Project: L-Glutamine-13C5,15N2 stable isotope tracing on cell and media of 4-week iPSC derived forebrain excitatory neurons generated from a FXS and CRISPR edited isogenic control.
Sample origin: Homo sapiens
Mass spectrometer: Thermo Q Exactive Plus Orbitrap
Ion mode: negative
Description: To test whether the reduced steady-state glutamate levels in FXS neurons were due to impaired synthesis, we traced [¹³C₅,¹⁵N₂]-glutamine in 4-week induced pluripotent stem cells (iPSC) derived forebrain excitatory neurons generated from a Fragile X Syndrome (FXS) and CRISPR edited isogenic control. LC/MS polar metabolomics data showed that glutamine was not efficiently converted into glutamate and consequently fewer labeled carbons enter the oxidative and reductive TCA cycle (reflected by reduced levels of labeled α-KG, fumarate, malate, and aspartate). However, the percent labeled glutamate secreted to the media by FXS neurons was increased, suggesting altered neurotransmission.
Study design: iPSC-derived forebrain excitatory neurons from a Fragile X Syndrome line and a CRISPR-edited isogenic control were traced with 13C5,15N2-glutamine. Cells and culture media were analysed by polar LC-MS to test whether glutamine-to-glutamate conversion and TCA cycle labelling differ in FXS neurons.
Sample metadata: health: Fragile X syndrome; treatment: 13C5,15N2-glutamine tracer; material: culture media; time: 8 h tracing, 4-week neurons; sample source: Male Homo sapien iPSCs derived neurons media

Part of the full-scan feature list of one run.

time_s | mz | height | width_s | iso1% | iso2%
488 | 502.197 | 1.4e5 | 17 | - | -
488 | 137.071 | 1.4e5 | 8 | - | -
488 | 238.085 | 1.4e5 | 7 | - | -
488 | 268.096 | 1.4e5 | 18 | - | -
488 | 229.073 | 1.3e5 | 8 | - | -
488 | 110.071 | 1.3e5 | 6 | - | -
488 | 135.038 | 1.3e5 | 23 | - | -
488 | 129.051 | 1.3e5 | 11 | - | -
488 | 250.085 | 1.2e5 | 4 | - | -
488 | 195.067 | 1.2e5 | 21 | - | -
488 | 243.089 | 1.2e5 | 4 | - | -
489 | 111.055 | 7.4e5 | 23 | - | -
489 | 174.054 | 7.2e5 | 24 | - | -
489 | 94.003 | 5.6e5 | 11 | - | -
489 | 305.153 | 3.6e5 | 11 | - | -
489 | 152.062 | 3.4e5 | 13 | - | -
489 | 257.078 | 3.2e5 | 11 | 7 | -
489 | 181.051 | 2.2e5 | 21 | - | -
489 | 117.045 | 2.2e5 | 14 | - | -
489 | 266.088 | 2.1e5 | 15 | - | -
489 | 95.060 | 1.8e5 | 30 | - | -
489 | 84.019 | 1.6e5 | 8 | - | -
489 | 194.057 | 1.6e5 | 6 | - | -
489 | 141.066 | 1.5e5 | 45 | - | -
489 | 192.077 | 1.5e5 | 16 | - | -
489 | 122.071 | 1.5e5 | 26 | - | -
489 | 186.067 | 1.4e5 | 14 | - | -
489 | 236.078 | 1.3e5 | 6 | - | -
489 | 103.039 | 1.3e5 | 30 | - | -
489 | 164.065 | 1.3e5 | 21 | - | -
489 | 275.089 | 1.2e5 | 11 | - | -
490 | 542.059 | 1.2e5 | 16 | - | -
491 | 152.066 | 7.0e5 | 10 | - | -
491 | 87.039 | 5.9e5 | 17 | - | -
491 | 80.964 | 5.7e5 | 65 | - | -
491 | 496.195 | 3.1e5 | 10 | 13 | -
491 | 103.034 | 2.7e5 | 24 | - | -
491 | 220.084 | 1.9e5 | 6 | - | -
491 | 187.073 | 1.7e5 | 26 | - | -
491 | 126.055 | 1.5e5 | 53 | - | -
